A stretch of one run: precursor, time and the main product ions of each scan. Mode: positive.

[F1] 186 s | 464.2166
464.218; 100 / 297.121; 16 /
118.992; 11 / 369.121; 9 /
256.973; 9 / 272.103; 9 /
447.234; 8 / 384.130; 7 /
337.256; 7 / 144.039; 7

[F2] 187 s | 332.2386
332.238; 100 / 145.056; 22 /
85.028; 16 / 80.950; 12 /
304.229; 12 / 155.133; 11 /
225.103; 9 / 260.144; 9 /
86.021; 9 / 268.031; 8

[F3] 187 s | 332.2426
332.245; 100 / 291.024; 20 /
85.028; 16 / 130.107; 12 /
273.004; 12 / 130.064; 11 /
283.088; 11 / 121.016; 11 /
311.945; 10 / 275.069; 9

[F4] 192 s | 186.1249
163.115; 100 / 127.093; 39 /
181.125; 23 / 145.104; 20 /
75.027; 15 / 79.025; 12 /
164.126; 9 / 146.103; 8 /
83.092; 6 / 128.948; 5

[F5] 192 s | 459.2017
283.169; 100 / 241.121; 21 /
223.115; 17 / 165.068; 16 /
284.147; 15 / 459.204; 14 /
335.893; 14 / 377.037; 13 /
215.935; 13 / 160.946; 12

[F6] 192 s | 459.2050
283.167; 100 / 340.860; 16 /
266.168; 15 / 297.151; 14 /
438.858; 13 / 448.672; 12 /
191.146; 12 / 290.919; 12 /
274.131; 11 / 411.114; 11

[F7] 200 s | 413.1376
142.938; 100 / 144.935; 19 /
413.136; 16 / 210.969; 9 /
253.188; 8 / 315.677; 8 /
161.132; 7 / 352.170; 7 /
399.203; 7 / 269.110; 7

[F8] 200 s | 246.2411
246.239; 100 / 243.097; 17 /
124.086; 15 / 184.908; 10 /
75.027; 9 / 157.084; 7 /
239.101; 7

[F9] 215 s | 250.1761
250.174; 100 / 83.023; 7 /
195.036; 5

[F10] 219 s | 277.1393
149.022; 100 / 212.955; 87 /
237.074; 59 / 80.946; 54

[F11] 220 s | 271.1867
271.186; 100 / 234.270; 16 /
173.129; 10 / 241.975; 9 /
83.018; 8 / 88.065; 7 /
200.860; 6

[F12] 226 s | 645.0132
645.010; 100 / 516.820; 76 /
521.900; 60 / 340.120; 53 /
342.754; 47 / 556.032; 47 /
441.267; 44 / 270.863; 41 /
630.180; 41 / 284.112; 40

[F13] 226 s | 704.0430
644.013; 100 / 645.009; 16 /
83.022; 10 / 642.909; 6 /
609.859; 6 / 530.861; 6 /
142.937; 5 / 494.846; 5 /
425.315; 5 / 555.888; 5

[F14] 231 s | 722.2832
299.137; 100 / 418.140; 60 /
704.277; 32 / 705.289; 27 /
419.145; 27 / 436.152; 19 /
287.136; 12 / 271.148; 12 /
300.143; 11 / 626.231; 10

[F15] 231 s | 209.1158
209.119; 100 / 139.036; 17 /
150.072; 11 / 178.097; 10 /
163.105; 8 / 153.056; 8 /
151.987; 7 / 143.038; 7 /
125.986; 5

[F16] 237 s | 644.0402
324.900; 100 / 582.741; 85 /
561.322; 77 / 641.346; 67 /
308.323; 65 / 415.262; 60 /
610.663; 56 / 589.339; 54 /
212.924; 52 / 443.187; 52

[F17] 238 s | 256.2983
256.299; 100 / 216.007; 15 /
168.964; 13 / 194.999; 13 /
80.952; 11 / 214.866; 9 /
134.966; 8 / 178.035; 8 /
194.847; 7 / 196.140; 7

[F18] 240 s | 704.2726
644.009; 100 / 299.138; 20 /
645.013; 20 / 167.095; 10 /
657.034; 8 / 428.968; 8 /
648.124; 7 / 642.974; 7 /
341.019; 7 / 388.855; 7

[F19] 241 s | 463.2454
287.199; 100 / 191.106; 43 /
205.121; 34 / 245.146; 30 /
288.201; 29 / 141.017; 27 /
192.109; 14 / 165.087; 11 /
206.130; 11 / 218.121; 9

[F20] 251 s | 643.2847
643.292; 100 / 385.280; 23 /
283.019; 21 / 361.274; 16 /
463.220; 15 / 585.015; 14 /
608.339; 13 / 473.299; 13 /
462.218; 11 / 464.224; 11

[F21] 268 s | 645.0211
404.165; 100 / 626.385; 78 /
643.433; 72 / 491.723; 68 /
160.058; 64 / 386.732; 60 /
523.317; 60 / 630.966; 60 /
586.388; 58 / 450.149; 56

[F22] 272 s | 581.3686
581.370; 100 / 179.070; 17 /
326.834; 14 / 391.791; 13 /
83.018; 13 / 404.156; 13 /
578.182; 13 / 359.250; 12 /
195.090; 12 / 489.297; 12

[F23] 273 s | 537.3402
537.343; 100 / 260.120; 10 /
495.309; 10 / 489.091; 9 /
223.097; 9 / 449.243; 8 /
224.171; 8 / 389.972; 8 /
514.945; 8 / 388.231; 7

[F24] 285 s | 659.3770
483.343; 100 / 659.384; 78 /
484.352; 23 / 213.936; 9 /
225.139; 8 / 525.246; 8 /
545.572; 8 / 85.889; 8 /
603.083; 7 / 606.109; 7

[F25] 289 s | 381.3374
321.252; 100 / 343.216; 65 /
324.326; 54 / 75.041; 47 /
95.082; 47 / 82.944; 46 /
109.099; 46 / 368.844; 44 /
80.948; 43 / 323.258; 38

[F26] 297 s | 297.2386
97.065; 100 / 237.112; 93 /
95.085; 83 / 121.102; 80 /
199.013; 78 / 280.234; 76 /
245.227; 71 / 207.176; 61 /
297.240; 61 / 81.070; 59

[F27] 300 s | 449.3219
449.319; 100 / 405.336; 22 /
279.246; 18 / 413.333; 18 /
403.349; 17 / 125.059; 15 /
409.744; 14 / 219.176; 12 /
125.093; 12 / 274.776; 11

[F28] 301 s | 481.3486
481.347; 100 / 339.257; 17 /
423.351; 12 / 319.258; 8 /
231.185; 7 / 447.354; 7 /
399.731; 7 / 161.091; 7 /
193.121; 7 / 95.087; 6

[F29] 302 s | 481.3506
481.348; 100 / 479.334; 35 /
339.250; 24 / 81.069; 16 /
311.218; 14 / 257.178; 14 /
281.244; 13 / 365.103; 13 /
111.116; 12 / 418.218; 12

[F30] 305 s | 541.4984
541.499; 100 / 213.024; 16 /
505.295; 12 / 523.480; 11 /
363.291; 10 / 289.227; 10 /
163.115; 10 / 301.129; 10 /
117.035; 9 / 228.216; 9

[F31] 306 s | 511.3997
509.380; 100 / 494.387; 15 /
155.110; 13 / 475.368; 10 /
131.086; 10 / 213.163; 9 /
280.212; 9 / 493.392; 9 /
129.066; 9 / 174.987; 8

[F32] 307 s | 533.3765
533.383; 100 / 531.369; 53 /
339.246; 9 / 331.227; 9 /
237.165; 9 / 370.133; 8 /
323.094; 8 / 307.228; 7 /
530.304; 7 / 162.002; 7

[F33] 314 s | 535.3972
535.405; 100 / 339.248; 57 /
533.376; 55 / 517.388; 24 /
319.223; 24 / 501.390; 23 /
519.411; 19 / 533.329; 18 /
340.254; 17 / 476.401; 16

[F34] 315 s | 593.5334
593.531; 100 / 576.523; 37 /
263.237; 21 / 575.537; 21 /
556.285; 14 / 590.428; 14 /
470.933; 13 / 341.254; 13 /
389.038; 12 / 319.195; 11

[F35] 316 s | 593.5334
593.533; 100 / 575.527; 26 /
323.242; 22 / 279.234; 17 /
576.537; 14 / 162.141; 12 /
341.263; 12 / 246.231; 12 /
151.118; 11 / 299.135; 11

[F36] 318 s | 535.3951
339.251; 100 / 535.401; 91 /
503.413; 39 / 533.385; 36 /
499.339; 24 / 391.356; 16 /
533.267; 15 / 365.309; 15 /
364.322; 14 / 345.309; 13

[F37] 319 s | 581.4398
581.442; 100 / 579.432; 32 /
170.037; 10 / 299.181; 8 /
361.243; 8 / 387.287; 7 /
215.175; 7 / 295.076; 7 /
89.022; 6 / 224.962; 6

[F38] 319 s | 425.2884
425.289; 100 / 423.222; 13 /
149.091; 11 / 204.029; 11 /
367.983; 9 / 331.259; 8 /
290.219; 8 / 279.234; 8 /
177.164; 7 / 355.009; 7

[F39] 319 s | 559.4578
299.255; 100 / 557.380; 90 /
361.229; 68 / 339.250; 67 /
361.262; 66 / 225.184; 65 /
197.190; 55 / 337.231; 47 /
243.197; 41 / 307.260; 41

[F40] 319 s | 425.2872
425.289; 100 / 190.951; 14 /
96.043; 12 / 246.015; 11 /
239.877; 9 / 423.174; 9 /
317.762; 9 / 186.940; 9 /
207.028; 9 / 168.142; 8

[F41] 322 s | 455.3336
455.332; 100 / 439.377; 16 /
138.175; 12 / 95.086; 10 /
265.258; 10 / 301.170; 10 /
453.308; 10 / 223.115; 9 /
263.248; 9 / 140.067; 9

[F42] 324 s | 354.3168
331.298; 100 / 313.296; 72 /
354.322; 55 / 332.306; 39 /
117.069; 29 / 349.311; 25 /
163.113; 15 / 75.030; 12 /
145.105; 12 / 207.991; 12

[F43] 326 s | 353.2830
331.303; 100 / 351.252; 53 /
313.296; 41 / 158.974; 37 /
242.075; 32 / 95.017; 31 /
103.059; 30 / 121.063; 28 /
83.084; 27 / 296.280; 27

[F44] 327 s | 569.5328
569.532; 100 / 311.302; 8 /
331.304; 6 / 567.431; 6 /
567.403; 6 / 549.462; 5 /
317.247; 5 / 310.312; 4 /
552.524; 4 / 175.102; 4

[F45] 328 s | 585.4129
361.233; 100 / 585.413; 81 /
299.140; 10 / 318.259; 9 /
567.403; 9 / 253.220; 8 /
362.245; 8 / 357.200; 8 /
546.274; 8 / 583.400; 7

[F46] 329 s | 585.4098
585.410; 100 / 361.232; 97 /
299.140; 20 / 327.236; 11 /
362.238; 11 / 583.370; 10 /
192.057; 8 / 297.118; 8 /
221.228; 7 / 258.923; 7

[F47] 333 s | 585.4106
585.414; 100 / 361.232; 56 /
362.233; 12 / 305.171; 11 /
287.163; 8 / 583.735; 8 /
453.142; 7 / 502.498; 6 /
551.443; 6 / 299.274; 6

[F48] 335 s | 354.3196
331.307; 100 / 313.291; 56 /
354.316; 29 / 331.246; 16 /
77.004; 15 / 349.313; 15 /
103.055; 11 / 296.280; 11 /
266.194; 11 / 332.312; 11

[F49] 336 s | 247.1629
124.086; 100 / 125.089; 29 /
106.013; 8 / 165.115; 7 /
204.146; 6 / 230.135; 5 /
206.155; 5 / 107.964; 4

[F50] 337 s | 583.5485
361.230; 100 / 583.544; 57 /
299.123; 28 / 566.538; 23 /
162.906; 20 / 401.232; 20 /
581.363; 19 / 327.887; 19 /
463.160; 19 / 315.224; 18

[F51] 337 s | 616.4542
540.013; 100 / 613.451; 83 /
337.237; 80 / 267.938; 68 /
299.261; 65 / 614.455; 57 /
362.404; 55 / 337.106; 52 /
558.010; 52 / 226.976; 49

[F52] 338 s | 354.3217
331.301; 100 / 332.304; 50 /
313.294; 28 / 349.319; 22 /
129.075; 18 / 75.023; 15 /
167.179; 14 / 111.113; 13 /
206.088; 13 / 113.077; 13

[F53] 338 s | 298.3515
108.996; 100 / 189.856; 98 /
154.129; 76 / 107.966; 74 /
245.225; 70 / 200.855; 61 /
234.894; 50 / 165.040; 48

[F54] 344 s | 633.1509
633.149; 100 / 225.058; 8 /
299.060; 8 / 332.110; 7 /
630.227; 5 / 371.098; 5 /
373.100; 5 / 519.240; 5 /
344.100; 4 / 631.430; 4

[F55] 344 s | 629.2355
371.100; 100 / 355.069; 93 /
356.067; 62 / 429.088; 41 /
372.106; 40 / 224.063; 37 /
331.100; 34 / 223.060; 33 /
299.059; 22 / 373.106; 21

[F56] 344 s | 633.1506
633.150; 100 / 373.101; 6 /
357.066; 6 / 374.094; 4 /
355.064; 3 / 371.104; 3 /
372.103; 2 / 356.064; 2 /
224.064; 2 / 223.070; 2

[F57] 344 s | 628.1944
371.099; 100 / 355.069; 74 /
356.069; 51 / 223.062; 40 /
372.102; 37 / 299.061; 30 /
359.029; 27 / 297.081; 23 /
224.066; 23 / 285.009; 21

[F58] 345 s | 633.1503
633.147; 100 / 331.100; 9 /
630.238; 9 / 332.109; 8 /
373.100; 8 / 371.100; 6 /
356.070; 4 / 631.452; 4 /
344.106; 4 / 357.075; 4

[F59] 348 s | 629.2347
331.101; 100 / 629.237; 49 /
332.105; 31 / 343.102; 26 /
371.104; 13 / 344.111; 9 /
626.407; 4 / 577.479; 4 /
133.087; 3 / 351.189; 3

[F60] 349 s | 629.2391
331.100; 100 / 629.233; 59 /
343.102; 41 / 371.097; 14 /
344.110; 13 / 332.099; 12 /
153.052; 8 / 627.313; 7 /
333.172; 6 / 315.154; 6

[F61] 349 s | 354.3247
331.304; 100 / 332.307; 40 /
313.291; 29 / 314.292; 28 /
251.271; 16 / 77.005; 14 /
117.071; 13 / 145.107; 12 /
349.321; 12 / 81.070; 8

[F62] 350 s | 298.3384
166.065; 100 / 222.097; 89 /
257.133; 81 / 235.131; 78 /
80.949; 75 / 143.046; 72 /
198.122; 69 / 251.908; 64 /
205.869; 58 / 256.205; 56

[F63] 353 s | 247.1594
124.086; 100 / 189.112; 19 /
206.135; 18 / 80.947; 14 /
222.867; 11 / 149.090; 7 /
125.880; 6 / 188.003; 5

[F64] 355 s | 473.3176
473.322; 100 / 417.258; 68 /
361.189; 50 / 362.199; 32 /
418.255; 23 / 202.863; 15 /
246.127; 14 / 306.130; 11 /
159.998; 11 / 410.404; 10

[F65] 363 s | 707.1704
707.170; 100 / 358.068; 4 /
685.404; 3 / 371.106; 3 /
361.343; 3 / 426.787; 3 /
705.454; 3 / 301.056; 2 /
462.349; 2 / 225.880; 2

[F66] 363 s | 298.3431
298.346; 100 / 263.231; 4 /
236.992; 3 / 175.011; 3 /
196.861; 3 / 80.948; 3 /
171.093; 3 / 282.282; 3

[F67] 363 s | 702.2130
371.105; 100 / 355.067; 72 /
356.068; 43 / 429.089; 39 /
445.117; 38 / 223.058; 37 /
223.037; 34 / 299.059; 33 /
373.100; 33 / 341.021; 28

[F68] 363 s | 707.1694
707.170; 100 / 371.101; 4 /
356.058; 3 / 374.105; 2 /
373.094; 2 / 225.060; 2 /
223.063; 2 / 448.117; 2 /
447.127; 2 / 355.079; 2

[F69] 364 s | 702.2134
371.099; 100 / 355.071; 63 /
372.098; 38 / 429.094; 26 /
445.123; 23 / 297.083; 23 /
281.050; 20 / 359.029; 20 /
298.073; 17 / 223.060; 14

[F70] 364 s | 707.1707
707.168; 100 / 373.097; 3 /
223.064; 3 / 355.065; 2 /
254.826; 2 / 430.083; 2 /
431.091; 2 / 371.103; 2 /
224.059; 2 / 361.030; 2

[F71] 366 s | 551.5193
282.279; 100 / 551.518; 50 /
301.250; 35 / 296.259; 33 /
461.770; 32 / 162.905; 29 /
352.898; 28 / 352.864; 27 /
299.306; 25 / 491.470; 23

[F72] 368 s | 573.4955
573.498; 100 / 90.977; 12 /
302.805; 11 / 390.943; 10 /
378.812; 9 / 303.087; 8 /
82.946; 8 / 162.908; 8 /
228.954; 8 / 289.099; 7

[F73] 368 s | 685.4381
685.442; 100 / 659.296; 14 /
682.467; 13 / 441.315; 13 /
242.841; 13 / 253.099; 11 /
392.104; 11 / 445.128; 11 /
181.082; 10 / 265.101; 10

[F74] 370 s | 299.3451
80.948; 100 / 297.729; 81 /
190.994; 58 / 271.118; 54 /
253.169; 42 / 184.884; 35

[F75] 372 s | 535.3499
282.277; 100 / 299.305; 44 /
281.295; 35 / 283.289; 13 /
282.311; 6 / 428.806; 5 /
451.821; 4 / 218.922; 4 /
310.319; 4 / 499.377; 4

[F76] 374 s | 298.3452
298.345; 100 / 158.946; 7 /
193.987; 6 / 253.039; 6 /
252.112; 5 / 254.175; 5 /
80.948; 5 / 279.232; 4 /
240.112; 3 / 162.002; 3

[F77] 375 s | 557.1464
223.885; 100 / 554.317; 68 /
140.066; 65 / 344.765; 58 /
308.839; 55 / 540.023; 53 /
515.324; 50 / 555.014; 50 /
445.236; 47 / 555.551; 47

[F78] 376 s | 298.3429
298.345; 100 / 213.917; 6 /
289.935; 5 / 222.988; 5 /
282.290; 5 / 84.079; 4 /
277.807; 4 / 253.924; 4 /
272.964; 4 / 113.094; 4

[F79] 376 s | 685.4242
685.434; 100 / 683.473; 11 /
117.087; 11 / 683.577; 11 /
299.832; 10 / 243.937; 10 /
264.847; 10 / 576.432; 10 /
419.051; 10 / 372.093; 9

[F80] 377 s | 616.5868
540.000; 100 / 227.923; 41 /
283.907; 41 / 247.926; 36 /
413.972; 35 / 558.015; 35 /
391.982; 34 / 309.948; 31 /
467.485; 31 / 249.923; 30

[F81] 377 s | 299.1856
299.183; 100 / 80.951; 27 /
241.878; 20 / 149.131; 18 /
164.902; 17 / 90.975; 16 /
183.963; 16 / 283.104; 15

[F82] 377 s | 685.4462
685.436; 100 / 80.945; 8 /
622.019; 8 / 178.049; 6 /
504.661; 6 / 683.695; 5 /
625.523; 5 / 683.534; 5 /
240.963; 5 / 547.703; 5

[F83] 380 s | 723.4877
685.439; 100 / 686.442; 37 /
664.454; 19 / 663.453; 16 /
607.386; 14 / 552.323; 10 /
608.387; 10 / 495.256; 10 /
551.321; 8 / 687.452; 7

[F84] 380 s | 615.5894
615.580; 100 / 552.840; 18 /
517.208; 13 / 191.899; 12 /
196.860; 11 / 208.887; 11 /
323.117; 11 / 291.871; 11 /
405.024; 10 / 254.990; 9

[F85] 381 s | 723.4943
685.436; 100 / 663.459; 27 /
686.438; 26 / 607.386; 9 /
551.327; 8 / 664.461; 7 /
495.263; 7 / 665.466; 6 /
608.378; 4 / 687.439; 4

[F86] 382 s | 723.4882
685.436; 100 / 663.455; 34 /
686.438; 31 / 664.457; 17 /
551.331; 15 / 607.391; 12 /
495.267; 8 / 608.396; 7 /
687.449; 6 / 439.203; 5

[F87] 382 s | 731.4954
687.443; 100 / 686.434; 44 /
688.442; 18 / 219.087; 15 /
267.878; 15 / 729.385; 14 /
371.831; 12 / 592.134; 12 /
579.293; 11 / 214.988; 10

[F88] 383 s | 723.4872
685.435; 100 / 663.455; 30 /
686.436; 30 / 495.262; 10 /
664.462; 10 / 607.389; 10 /
551.325; 7 / 687.436; 7 /
439.202; 6 / 608.404; 6

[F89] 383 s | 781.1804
781.188; 100 / 299.058; 15 /
349.079; 8 / 403.212; 8 /
515.700; 8 / 269.002; 8 /
116.104; 7 / 140.064; 7 /
151.037; 7 / 315.868; 6

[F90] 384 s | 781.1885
781.188; 100 / 372.101; 9 /
355.065; 8 / 373.097; 5 /
358.070; 5 / 299.089; 5 /
356.062; 4 / 371.092; 4 /
223.063; 3 / 445.124; 3

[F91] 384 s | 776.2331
371.103; 100 / 355.068; 86 /
223.061; 77 / 429.087; 49 /
299.059; 49 / 445.121; 43 /
356.073; 38 / 297.084; 36 /
357.059; 35 / 359.027; 35

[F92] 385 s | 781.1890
781.190; 100 / 371.097; 10 /
355.069; 8 / 299.063; 8 /
431.083; 5 / 356.074; 5 /
373.099; 4 / 445.118; 4 /
447.122; 4 / 223.060; 3

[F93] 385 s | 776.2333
371.101; 100 / 355.069; 86 /
445.120; 54 / 429.088; 39 /
372.101; 35 / 356.071; 35 /
223.063; 33 / 357.067; 33 /
281.053; 30 / 299.061; 28

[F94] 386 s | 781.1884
781.188; 100 / 372.103; 7 /
371.103; 6 / 355.073; 6 /
223.061; 6 / 373.097; 6 /
356.064; 4 / 298.082; 4 /
430.097; 4 / 446.113; 4

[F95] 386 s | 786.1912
783.188; 100 / 782.194; 61 /
784.183; 61 / 184.072; 33 /
124.086; 27 / 786.192; 25 /
664.455; 13 / 495.267; 12 /
529.254; 9 / 783.122; 9

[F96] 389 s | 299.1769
299.181; 100 / 215.890; 12 /
295.035; 11 / 135.120; 9 /
158.198; 9 / 239.914; 9 /
132.986; 8 / 218.789; 7

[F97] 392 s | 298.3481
298.347; 100 / 161.132; 5 /
258.271; 4 / 184.887; 4 /
158.962; 4 / 219.172; 3

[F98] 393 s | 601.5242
601.532; 100 / 80.947; 18 /
196.860; 12 / 585.059; 12 /
380.251; 11 / 394.711; 11 /
399.083; 11 / 193.017; 10 /
269.245; 10 / 206.890; 9

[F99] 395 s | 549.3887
298.346; 100 / 549.381; 100 /
437.268; 80 / 408.979; 73 /
493.311; 64 / 287.139; 61 /
120.084; 56 / 176.065; 56 /
465.030; 56 / 205.017; 46

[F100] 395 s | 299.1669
253.969; 100 / 241.028; 94 /
297.291; 91 / 256.262; 85 /
297.171; 82 / 115.956; 76 /
188.077; 76 / 216.986; 71 /
253.169; 50

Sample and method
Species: Homo sapiens
MS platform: maXis
Study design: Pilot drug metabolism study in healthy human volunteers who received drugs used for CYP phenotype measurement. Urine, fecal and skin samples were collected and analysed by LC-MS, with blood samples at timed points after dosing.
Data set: DrugMetabolism
Keywords: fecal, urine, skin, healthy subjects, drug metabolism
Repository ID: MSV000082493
